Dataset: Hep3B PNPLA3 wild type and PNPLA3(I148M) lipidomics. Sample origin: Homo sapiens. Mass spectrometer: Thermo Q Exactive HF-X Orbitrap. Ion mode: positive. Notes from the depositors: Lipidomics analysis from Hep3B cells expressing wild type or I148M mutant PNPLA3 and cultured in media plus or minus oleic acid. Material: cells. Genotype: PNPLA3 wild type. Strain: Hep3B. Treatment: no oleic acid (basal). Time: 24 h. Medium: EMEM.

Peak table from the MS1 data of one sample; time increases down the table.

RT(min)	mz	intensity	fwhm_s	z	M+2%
10.09	1484.068	8.6e5	7	-	-
10.10	818.508	5.2e6	15	1	20
10.10	824.592	2.9e6	15	1	-
10.10	1582.083	2.3e6	8	1	60
10.10	780.420	1.8e6	14	-	-
10.10	1590.073	1.7e6	7	1	-
10.10	409.754	1.4e6	10	-	-
10.10	686.557	9.8e5	10	-	-
10.10	747.518	9.8e5	11	-	-
10.10	864.508	9.7e5	12	-	-
10.10	1565.065	9.1e5	9	1	-
10.10	1512.089	8.6e5	8	-	-
10.10	781.162	8.3e5	11	-	-
10.12	791.543	2.6e6	7	2	-
10.12	803.037	1.7e6	10	-	-
10.12	1510.083	1.6e6	9	-	-
10.12	1192.309	1.1e6	8	2	-
10.12	1181.317	1.1e6	6	2	-
10.12	785.560	7.5e5	10	-	-
10.12	1530.059	7.0e5	4	1	-
10.13	836.544	3.4e6	12	1	-
10.13	882.598	2.7e6	14	1	-
10.13	780.965	1.7e6	12	-	-
10.13	799.528	1.5e6	9	-	-
10.13	870.523	1.4e6	11	-	-
10.13	1541.054	1.2e6	13	1	-
10.13	1572.089	8.4e5	6	-	-
10.13	302.789	7.4e5	17	-	-
10.15	775.207	3.0e6	6	-	-
10.15	1536.100	2.1e6	11	-	-
10.15	781.423	1.2e6	7	-	-
10.15	716.580	1.2e6	13	-	-
10.15	786.560	1.0e6	11	-	-
10.15	302.794	8.5e5	25	-	-
10.15	788.999	8.3e5	9	-	-
10.15	1805.224	7.3e5	4	-	-
10.16	786.969	5.8e6	6	-	-
10.16	774.217	5.7e6	7	-	-
10.16	787.983	2.8e6	7	-	-
10.16	1498.086	2.8e6	8	1	33
